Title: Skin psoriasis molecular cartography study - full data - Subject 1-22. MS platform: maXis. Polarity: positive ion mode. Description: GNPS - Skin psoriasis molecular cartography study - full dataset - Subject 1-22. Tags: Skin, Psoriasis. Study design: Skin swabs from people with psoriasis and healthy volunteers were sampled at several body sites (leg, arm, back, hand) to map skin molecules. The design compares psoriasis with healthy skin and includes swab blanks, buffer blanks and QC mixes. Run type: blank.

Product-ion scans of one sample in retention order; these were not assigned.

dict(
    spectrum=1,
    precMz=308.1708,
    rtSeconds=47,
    peaks={104.0682: 40, 140.1056: 64, 158.1164: 40, 158.1555: 35, 170.1188: 141, 187.1133: 26, 204.1165: 22, 216.1223: 98, 242.1487: 38, 262.1638: 344, 263.1671: 35, 272.1478: 23, 290.1566: 28, 308.1708: 999}
)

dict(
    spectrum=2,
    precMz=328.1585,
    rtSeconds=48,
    peaks={103.0372: 345, 104.0400: 159, 119.0683: 157, 126.0506: 178, 142.9420: 162, 158.1531: 383, 163.0989: 363, 191.1766: 178, 235.1138: 293, 265.1263: 670, 267.0823: 156, 311.1350: 999, 312.1453: 159, 328.1633: 266}
)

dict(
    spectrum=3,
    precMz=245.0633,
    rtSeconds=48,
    peaks={105.0362: 35, 112.0523: 56, 128.0736: 62, 147.0266: 43, 151.1731: 34, 185.0944: 39, 187.0869: 51, 190.9185: 36, 202.1497: 56, 205.0139: 61, 209.0820: 48, 209.1540: 45, 227.1250: 38, 245.0644: 999}
)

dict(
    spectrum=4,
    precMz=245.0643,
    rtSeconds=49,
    peaks={97.0654: 74, 109.1002: 79, 110.0691: 73, 127.0792: 85, 132.0286: 79, 144.0693: 86, 160.1348: 61, 166.0920: 64, 167.1015: 56, 187.1129: 149, 211.0581: 80, 223.0499: 67, 228.0902: 64, 245.0639: 999}
)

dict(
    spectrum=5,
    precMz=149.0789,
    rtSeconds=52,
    peaks={91.0557: 386, 103.0534: 483, 103.0761: 733, 105.0367: 999, 107.9521: 179, 112.9599: 375, 121.0602: 364, 129.9684: 592}
)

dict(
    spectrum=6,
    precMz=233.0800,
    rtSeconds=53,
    peaks={94.0668: 79, 101.0592: 105, 129.0585: 97, 134.0793: 76, 144.1045: 77, 161.0927: 92, 169.0912: 73, 170.0895: 69, 197.1201: 96, 216.1229: 71, 217.0239: 76, 217.1077: 122, 217.1432: 191, 233.0795: 999}
)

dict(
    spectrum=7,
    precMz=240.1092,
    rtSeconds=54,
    peaks={103.0370: 446, 103.0769: 306, 123.0420: 213, 163.0856: 228, 177.0729: 999, 178.0871: 265, 183.1039: 283, 185.0543: 239, 205.0312: 223, 221.0795: 236, 223.0791: 335, 223.0964: 265, 223.1255: 449, 224.0818: 236}
)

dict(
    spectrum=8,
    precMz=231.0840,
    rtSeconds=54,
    peaks={104.1137: 78, 118.0882: 79, 121.0626: 64, 133.0856: 70, 157.0145: 90, 171.0617: 89, 172.0595: 62, 172.0918: 102, 195.0791: 68, 197.1194: 157, 212.9538: 72, 213.0539: 75, 213.1316: 89, 231.0840: 999}
)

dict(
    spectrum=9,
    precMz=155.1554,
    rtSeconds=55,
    peaks={88.9312: 29, 95.1049: 29, 113.9628: 57, 115.8374: 15, 118.9441: 51, 127.0735: 33, 131.9723: 27, 137.0629: 40, 138.0654: 23, 155.1543: 999}
)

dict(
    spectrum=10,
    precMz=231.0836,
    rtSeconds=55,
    peaks={127.0729: 62, 141.0925: 81, 144.0870: 76, 149.0632: 129, 153.0853: 66, 166.0583: 77, 169.1252: 63, 171.0644: 88, 196.1785: 79, 213.1002: 96, 213.1801: 91, 214.1110: 63, 215.0557: 185, 231.0831: 999}
)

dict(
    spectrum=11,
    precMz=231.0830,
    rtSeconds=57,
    peaks={135.0804: 35, 171.0486: 46, 171.0660: 53, 172.0520: 28, 175.0530: 35, 185.0904: 40, 185.1293: 32, 203.9343: 38, 209.0042: 31, 212.1347: 39, 212.9365: 24, 213.0779: 48, 229.1272: 30, 231.0842: 999}
)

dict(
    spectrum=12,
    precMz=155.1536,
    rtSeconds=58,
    peaks={99.0520: 55, 109.0637: 73, 109.1006: 37, 114.0543: 56, 118.9436: 58, 119.0429: 36, 135.9443: 78, 136.9566: 80, 137.0605: 129, 137.9703: 36, 138.0657: 46, 138.1081: 34, 139.0836: 41, 155.1543: 999}
)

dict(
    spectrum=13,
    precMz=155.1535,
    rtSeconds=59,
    peaks={107.0821: 25, 107.9927: 17, 109.0972: 16, 111.0780: 20, 133.0354: 33, 135.9501: 22, 136.0782: 29, 136.9518: 43, 137.0565: 22, 139.0764: 24, 139.1136: 25, 144.0555: 34, 149.9932: 26, 155.1556: 999}
)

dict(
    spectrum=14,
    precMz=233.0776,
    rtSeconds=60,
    peaks={105.0373: 102, 115.0735: 64, 127.0287: 62, 133.0653: 74, 151.0745: 122, 174.0731: 65, 187.1154: 63, 187.1371: 72, 197.1147: 76, 210.8379: 72, 214.1036: 65, 215.0187: 101, 217.1446: 160, 233.0776: 999}
)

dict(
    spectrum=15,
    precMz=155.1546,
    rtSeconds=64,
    peaks={81.0707: 43, 83.0826: 30, 95.0816: 27, 101.9512: 38, 107.9461: 15, 111.0788: 26, 118.9425: 48, 120.9398: 25, 127.0738: 29, 136.9490: 50, 137.0594: 61, 138.0536: 20, 155.1549: 999}
)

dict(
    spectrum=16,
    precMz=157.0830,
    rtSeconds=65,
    peaks={86.0962: 94, 95.0826: 50, 119.0393: 75, 121.0998: 99, 123.1154: 131, 139.0740: 87, 157.0827: 999}
)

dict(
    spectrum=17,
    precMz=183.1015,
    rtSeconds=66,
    peaks={97.0646: 110, 99.0441: 102, 113.0226: 111, 123.0835: 255, 132.9803: 138, 141.9611: 118, 142.9525: 137, 155.0687: 209, 159.9705: 306, 165.0901: 142, 167.0703: 189, 177.9797: 198, 178.9843: 141, 183.0995: 999}
)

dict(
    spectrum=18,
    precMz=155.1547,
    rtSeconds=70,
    peaks={93.0714: 39, 98.0590: 50, 102.9682: 37, 118.9426: 47, 119.0833: 38, 124.9494: 44, 127.1107: 44, 128.1185: 71, 136.9515: 88, 137.0981: 38, 138.0991: 35, 139.0757: 43, 149.9825: 37, 155.1541: 999}
)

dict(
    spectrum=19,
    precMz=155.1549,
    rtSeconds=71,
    peaks={94.0730: 36, 95.0727: 59, 109.0982: 20, 111.1117: 49, 113.9611: 51, 118.9396: 37, 125.9595: 22, 128.1164: 134, 136.9549: 44, 137.0936: 53, 137.9592: 47, 155.1540: 999}
)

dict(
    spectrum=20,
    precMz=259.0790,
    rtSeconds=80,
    peaks={100.0848: 140, 120.1030: 138, 123.1216: 195, 125.0949: 110, 181.1188: 124, 198.1891: 110, 207.1520: 170, 212.1404: 138, 214.1024: 143, 216.9638: 153, 223.1732: 134, 233.0686: 141, 241.1258: 174, 259.0792: 999}
)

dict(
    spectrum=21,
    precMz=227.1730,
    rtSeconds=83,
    peaks={96.0828: 203, 114.1055: 150, 116.0721: 138, 119.0833: 118, 123.0431: 94, 125.1023: 91, 149.0582: 215, 167.1071: 113, 169.1246: 148, 173.0603: 88, 190.9117: 98, 209.1525: 184, 211.0938: 172, 227.1752: 999}
)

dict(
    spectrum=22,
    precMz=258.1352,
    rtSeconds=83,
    peaks={99.0442: 36, 111.0493: 35, 144.0583: 31, 154.0848: 30, 159.1409: 30, 201.0765: 66, 203.0350: 29, 212.0142: 37, 223.1351: 35, 225.1525: 31, 240.0118: 38, 240.1204: 62, 242.0649: 28, 258.1344: 999}
)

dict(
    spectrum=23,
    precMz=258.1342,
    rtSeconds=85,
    peaks={102.0262: 46, 123.1171: 89, 128.9637: 49, 167.0744: 48, 169.0834: 44, 181.1261: 41, 200.1945: 51, 207.1298: 44, 212.1420: 75, 213.1165: 58, 223.1360: 59, 223.9934: 55, 239.1558: 44, 258.1339: 999}
)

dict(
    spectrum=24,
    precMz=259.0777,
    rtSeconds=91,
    peaks={84.0828: 52, 136.0732: 128, 151.0765: 117, 168.1077: 53, 185.0824: 78, 201.0743: 67, 211.0992: 51, 223.1126: 49, 225.1514: 70, 241.1371: 49, 241.2616: 66, 242.9554: 59, 243.1232: 53, 259.0782: 999}
)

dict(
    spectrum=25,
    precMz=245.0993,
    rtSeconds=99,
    peaks={125.0592: 110, 153.0904: 110, 155.1406: 101, 167.0713: 127, 179.1041: 122, 187.1160: 92, 210.0543: 115, 211.1718: 116, 226.9270: 102, 227.1245: 141, 228.0958: 94, 228.1151: 111, 228.1572: 92, 245.0984: 999}
)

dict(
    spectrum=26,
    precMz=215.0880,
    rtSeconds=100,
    peaks={105.0327: 90, 118.0465: 91, 135.0447: 169, 135.0811: 109, 155.1073: 109, 161.0589: 98, 169.0853: 73, 171.1113: 114, 174.9755: 122, 180.0031: 69, 188.9861: 73, 195.0226: 112, 197.0745: 73, 215.0913: 999}
)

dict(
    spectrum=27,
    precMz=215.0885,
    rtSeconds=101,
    peaks={100.0462: 56, 133.0690: 70, 139.0785: 65, 151.0224: 47, 151.0750: 107, 153.1543: 55, 155.0627: 35, 155.1121: 63, 161.0578: 45, 178.1252: 61, 196.9682: 39, 198.1133: 61, 199.0970: 42, 215.0867: 999}
)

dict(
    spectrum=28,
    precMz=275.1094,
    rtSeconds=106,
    peaks={113.1343: 36, 129.0655: 41, 150.0515: 35, 182.1216: 45, 209.1200: 35, 223.0880: 55, 235.1656: 34, 239.0676: 36, 239.1991: 41, 255.1530: 42, 258.1413: 34, 267.0762: 36, 273.1664: 175, 275.1113: 999}
)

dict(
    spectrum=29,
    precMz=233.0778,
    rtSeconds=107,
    peaks={93.0710: 70, 97.0715: 58, 101.0584: 60, 109.0252: 98, 150.0585: 77, 157.0669: 120, 163.0798: 120, 168.0778: 77, 179.0329: 83, 199.0984: 151, 206.9927: 77, 216.1640: 77, 217.1549: 62, 233.0765: 999}
)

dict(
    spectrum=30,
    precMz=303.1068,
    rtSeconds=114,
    peaks={109.0648: 47, 112.0557: 49, 149.0840: 53, 149.1330: 45, 150.0861: 49, 186.0789: 57, 207.1000: 78, 247.0196: 49, 280.0771: 66, 283.1786: 48, 284.1693: 64, 285.0969: 48, 301.1583: 47, 303.1033: 999}
)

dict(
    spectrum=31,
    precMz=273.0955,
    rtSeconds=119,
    peaks={177.0515: 54, 179.1101: 68, 193.1149: 63, 195.1357: 59, 205.0892: 52, 211.0372: 93, 219.2204: 73, 220.0799: 60, 231.9952: 54, 239.1058: 54, 255.1613: 77, 257.2077: 76, 262.0693: 112, 273.0974: 999}
)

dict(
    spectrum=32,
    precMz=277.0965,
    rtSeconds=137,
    peaks={114.0589: 54, 139.0772: 55, 151.0758: 98, 163.0783: 92, 191.0532: 75, 207.0573: 50, 209.0677: 102, 223.0401: 61, 223.0884: 56, 247.0855: 63, 249.0954: 202, 260.2179: 53, 267.1107: 136, 277.0968: 999}
)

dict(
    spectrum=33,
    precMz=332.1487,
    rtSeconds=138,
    peaks={104.0541: 24, 105.0347: 32, 123.1198: 27, 149.0598: 999, 150.0613: 84, 169.0783: 26, 171.0305: 24, 254.0722: 34, 275.1108: 39, 275.1493: 92, 276.1524: 32, 313.8148: 25, 315.1285: 40, 330.2241: 26}
)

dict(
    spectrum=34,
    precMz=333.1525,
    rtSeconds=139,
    peaks={105.0349: 48, 121.0494: 31, 132.0636: 28, 137.0740: 30, 149.0594: 999, 150.0662: 122, 201.0279: 30, 231.1089: 28, 253.0377: 27, 265.0612: 32, 275.1441: 86, 289.0957: 28, 331.2107: 273, 333.1524: 925}
)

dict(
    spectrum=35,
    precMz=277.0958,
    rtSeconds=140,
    peaks={99.0494: 69, 109.1048: 53, 151.0262: 64, 161.0952: 52, 169.0403: 53, 191.0577: 129, 209.0736: 141, 225.1193: 53, 247.0834: 78, 249.0988: 246, 250.1059: 90, 258.1343: 69, 267.1106: 73, 277.0969: 999}
)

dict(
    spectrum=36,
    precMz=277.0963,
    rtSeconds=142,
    peaks={157.1223: 163, 169.0499: 187, 171.0312: 204, 180.8724: 214, 191.0565: 211, 209.0350: 163, 209.0735: 267, 241.0535: 196, 247.0833: 178, 249.0983: 243, 257.2525: 174, 259.1747: 163, 261.1421: 174, 277.0950: 999}
)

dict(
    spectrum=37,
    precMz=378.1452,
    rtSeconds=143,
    peaks={261.1330: 143, 319.1378: 985, 320.1420: 122, 321.1396: 32, 331.1423: 36, 378.1456: 999}
)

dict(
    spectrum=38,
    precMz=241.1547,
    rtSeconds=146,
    peaks={77.0237: 19, 85.0626: 22, 95.0824: 39, 102.0935: 27, 133.0640: 18, 161.1314: 31, 164.0786: 27, 183.1044: 19, 205.0919: 19, 205.1185: 21, 207.0620: 21, 215.0207: 21, 223.0902: 28, 241.1536: 999}
)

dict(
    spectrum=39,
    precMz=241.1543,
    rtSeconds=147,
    peaks={77.0347: 22, 109.1030: 25, 123.1188: 19, 128.0680: 23, 139.1150: 26, 164.0359: 43, 182.0938: 24, 182.1138: 24, 189.0924: 19, 194.0235: 23, 202.1049: 22, 223.0999: 31, 225.1208: 20, 241.1534: 999}
)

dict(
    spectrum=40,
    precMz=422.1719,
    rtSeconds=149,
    peaks={99.0826: 64, 137.0830: 45, 305.1597: 204, 363.1635: 999, 364.1677: 151, 365.1677: 50, 405.1795: 40, 407.3022: 85, 420.1987: 37, 422.1713: 921}
)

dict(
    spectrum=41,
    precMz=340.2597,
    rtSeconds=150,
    peaks={99.0415: 94, 103.0370: 281, 161.0806: 87, 191.0272: 82, 209.1690: 239, 210.1653: 100, 227.1760: 205, 235.1176: 181, 243.0542: 74, 322.2474: 497, 323.2471: 163, 325.1590: 84, 338.1060: 194, 340.2614: 999}
)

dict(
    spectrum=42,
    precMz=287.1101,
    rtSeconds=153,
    peaks={106.0631: 16, 113.0621: 16, 123.1158: 16, 165.0504: 15, 182.1139: 15, 193.0623: 15, 217.1234: 14, 229.0940: 21, 247.0442: 19, 261.0693: 46, 268.0609: 17, 269.1763: 21, 271.1205: 17, 287.1097: 999}
)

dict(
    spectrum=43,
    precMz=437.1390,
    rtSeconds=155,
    peaks={155.0869: 63, 211.1354: 56, 234.0539: 63, 247.0833: 58, 251.0852: 55, 277.1057: 98, 371.2247: 53, 379.1288: 80, 430.2036: 70, 434.7762: 76, 435.1809: 111, 435.2281: 57, 435.2885: 55, 437.1392: 999}
)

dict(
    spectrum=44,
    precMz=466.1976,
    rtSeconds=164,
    peaks={99.0813: 29, 117.0933: 39, 187.0549: 25, 250.1472: 28, 283.1440: 32, 337.1017: 50, 349.1808: 178, 363.1676: 35, 368.1692: 24, 389.1841: 31, 407.1869: 999, 408.1952: 144, 409.2003: 41, 466.1966: 745}
)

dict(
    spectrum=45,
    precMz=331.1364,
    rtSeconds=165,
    peaks={105.0332: 31, 149.0594: 340, 150.0614: 30, 154.0872: 13, 208.1251: 9, 231.0821: 15, 232.0745: 9, 271.1233: 8, 273.1320: 40, 284.1582: 8, 313.1292: 13, 315.1247: 10, 329.1881: 16, 331.1371: 999}
)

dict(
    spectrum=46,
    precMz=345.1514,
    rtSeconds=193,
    peaks={105.0346: 13, 163.0749: 36, 164.0795: 13, 215.1276: 14, 235.1130: 9, 273.1312: 305, 273.1702: 12, 274.1334: 35, 275.1419: 10, 287.1514: 7, 343.1680: 14, 343.2193: 7, 343.2393: 9, 345.1522: 999}
)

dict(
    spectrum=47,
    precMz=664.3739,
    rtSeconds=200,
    peaks={89.0582: 27, 103.0390: 268, 131.0721: 26, 133.0858: 90, 147.0642: 30, 175.0964: 30, 177.1135: 32, 207.1261: 27, 351.2162: 27, 543.3133: 21, 601.3389: 22, 647.3458: 22, 662.2908: 22, 664.3733: 999}
)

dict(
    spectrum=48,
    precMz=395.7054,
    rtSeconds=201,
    peaks={89.0610: 145, 101.0585: 117, 103.0380: 999, 103.0732: 162, 131.0719: 140, 147.0622: 191, 159.0496: 140, 168.0526: 129, 191.0911: 121, 195.0945: 234, 217.1029: 123, 235.1174: 210, 261.1318: 292, 279.1471: 258}
)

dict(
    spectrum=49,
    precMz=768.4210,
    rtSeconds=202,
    peaks={103.0400: 435, 211.0723: 144, 235.1115: 152, 328.9605: 144, 374.0605: 131, 388.2224: 121, 413.1636: 165, 453.1960: 136, 480.1922: 135, 501.2853: 131, 629.9344: 144, 693.6716: 149, 751.4029: 135, 768.4258: 999}
)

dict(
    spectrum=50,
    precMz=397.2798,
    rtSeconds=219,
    peaks={103.0374: 80, 103.0755: 95, 117.0560: 92, 117.0928: 160, 131.0697: 999, 147.1022: 74, 175.1320: 126, 189.1106: 291, 190.1231: 75, 193.1072: 85, 235.1125: 107, 247.1578: 254, 381.2126: 638, 382.2215: 91}
)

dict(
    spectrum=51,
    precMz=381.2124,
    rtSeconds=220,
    peaks={103.0770: 47, 117.0546: 518, 117.0908: 199, 131.0701: 537, 135.0659: 65, 175.0963: 110, 175.1331: 132, 189.1131: 77, 193.1126: 45, 233.1359: 95, 233.1816: 50, 251.1475: 112, 367.2337: 999, 379.1714: 60}
)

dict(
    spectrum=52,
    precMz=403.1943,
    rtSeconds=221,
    peaks={132.0460: 30, 208.0599: 32, 273.1357: 10, 273.1697: 35, 274.1713: 16, 293.0925: 27, 311.1039: 10, 331.1727: 371, 332.1785: 47, 345.1841: 30, 346.1934: 11, 369.1057: 67, 370.1101: 26, 403.1930: 999}
)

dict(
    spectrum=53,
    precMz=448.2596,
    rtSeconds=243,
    peaks={331.2096: 34, 389.2498: 560, 390.2563: 135, 446.2448: 70, 448.2589: 999}
)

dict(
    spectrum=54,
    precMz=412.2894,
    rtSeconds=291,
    peaks={87.0424: 227, 103.0415: 241, 115.1113: 364, 117.0902: 235, 145.1221: 244, 157.1239: 449, 173.1529: 777, 175.1361: 390, 203.1657: 235, 393.2854: 356, 395.2702: 690, 395.2966: 999, 396.2736: 277, 412.2865: 651}
)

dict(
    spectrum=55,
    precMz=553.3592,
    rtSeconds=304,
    peaks={103.0738: 55, 115.0744: 292, 117.0897: 189, 131.0704: 999, 132.0714: 51, 133.0841: 54, 143.1065: 47, 157.1217: 68, 173.1159: 68, 175.1303: 154, 189.1112: 192, 247.1548: 169, 539.3786: 61, 551.2783: 73}
)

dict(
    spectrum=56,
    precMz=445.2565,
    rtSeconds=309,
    peaks={89.0572: 24, 99.0789: 39, 103.0376: 28, 117.0894: 42, 131.0710: 22, 133.0846: 28, 147.1037: 27, 157.1203: 24, 195.1071: 23, 233.1752: 38, 297.1339: 42, 371.2389: 70, 443.2644: 114, 445.2559: 999}
)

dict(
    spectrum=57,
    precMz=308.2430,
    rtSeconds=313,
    peaks={99.0819: 138, 101.0572: 87, 101.0946: 110, 117.0895: 231, 131.0694: 90, 157.1241: 715, 175.1353: 389, 176.1209: 91, 216.1708: 88, 249.1495: 140, 289.1404: 89, 291.2198: 999, 292.2212: 421, 293.2229: 208}
)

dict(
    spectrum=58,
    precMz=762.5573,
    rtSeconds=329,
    peaks={117.0897: 216, 131.0692: 38, 133.0857: 34, 161.0808: 44, 175.1320: 94, 219.1569: 20, 233.1745: 58, 247.1561: 30, 291.2159: 24, 295.1049: 20, 679.4617: 38, 745.5311: 53, 759.4523: 37, 762.5552: 999}
)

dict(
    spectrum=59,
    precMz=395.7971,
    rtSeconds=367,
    peaks={99.0790: 82, 117.0904: 999, 133.0854: 62, 135.0984: 68, 157.1255: 110, 175.1335: 819, 176.1334: 76, 186.1248: 93, 233.1739: 436, 234.1788: 69, 291.2154: 157, 331.2098: 106, 367.2679: 76, 389.2477: 72}
)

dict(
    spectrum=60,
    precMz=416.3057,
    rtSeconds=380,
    peaks={99.0789: 50, 108.0870: 29, 115.0760: 42, 117.0906: 999, 118.0928: 66, 146.1121: 31, 175.1327: 687, 176.1359: 68, 233.1742: 287, 234.1787: 45, 291.2158: 110, 309.2274: 58, 349.2601: 54, 367.2698: 44}
)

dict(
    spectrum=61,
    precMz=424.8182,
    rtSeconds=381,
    peaks={99.0802: 77, 101.0954: 66, 115.0741: 87, 117.0908: 999, 118.0946: 62, 131.0698: 98, 175.1327: 651, 176.1341: 65, 186.1245: 79, 204.1537: 66, 233.1747: 300, 291.2160: 173, 349.2552: 61, 407.2985: 78}
)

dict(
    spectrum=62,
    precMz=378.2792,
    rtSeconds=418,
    peaks={87.0434: 33, 99.0814: 145, 115.0750: 129, 117.0909: 999, 118.0930: 102, 157.1207: 250, 175.1339: 656, 233.1745: 289, 234.1951: 35, 251.1914: 34, 291.2116: 52, 292.2152: 32, 309.2280: 47, 368.2732: 36}
)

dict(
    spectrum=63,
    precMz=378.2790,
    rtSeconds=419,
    peaks={99.0799: 271, 100.0838: 87, 115.0746: 191, 117.0905: 999, 118.0944: 44, 135.1013: 77, 157.1219: 247, 158.1233: 48, 175.1343: 654, 176.1339: 57, 233.1744: 292, 291.2171: 90, 292.2251: 49, 309.2298: 65}
)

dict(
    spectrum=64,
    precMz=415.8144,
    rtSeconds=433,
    peaks={81.0302: 87, 99.0801: 608, 101.0959: 103, 115.0749: 291, 117.0911: 999, 118.0945: 80, 157.1226: 993, 158.1265: 111, 175.1333: 839, 215.1638: 228, 233.1753: 520, 234.1760: 85, 273.2057: 78, 291.2164: 166}
)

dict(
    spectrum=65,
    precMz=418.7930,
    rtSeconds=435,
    peaks={81.0309: 316, 99.0806: 484, 101.0957: 111, 115.0756: 277, 117.0909: 853, 157.1227: 999, 158.1246: 87, 175.1333: 476, 176.1364: 101, 215.1642: 223, 233.1748: 299, 291.2169: 142, 349.2586: 81, 371.2401: 97}
)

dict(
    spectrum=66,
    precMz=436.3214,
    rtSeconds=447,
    peaks={81.0688: 50, 99.0795: 347, 100.0835: 69, 115.0764: 217, 117.0912: 999, 118.0948: 81, 135.1024: 71, 157.1215: 430, 175.1333: 761, 176.1342: 79, 233.1746: 307, 234.1779: 71, 291.2156: 89, 349.2587: 54}
)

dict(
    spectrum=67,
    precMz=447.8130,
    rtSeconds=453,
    peaks={81.0320: 173, 99.0804: 348, 101.0955: 146, 115.0758: 316, 117.0907: 533, 157.1224: 999, 158.1248: 160, 175.1337: 595, 176.1364: 94, 177.1170: 87, 215.1641: 188, 233.1733: 343, 291.2197: 130, 371.2380: 94}
)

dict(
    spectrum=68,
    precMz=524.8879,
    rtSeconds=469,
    peaks={81.0303: 102, 99.0802: 547, 101.0947: 73, 115.0748: 144, 117.0909: 673, 157.1222: 999, 158.1244: 117, 175.1330: 439, 215.1629: 324, 233.1739: 331, 273.2068: 60, 291.2154: 153, 331.2464: 72, 349.2581: 100}
)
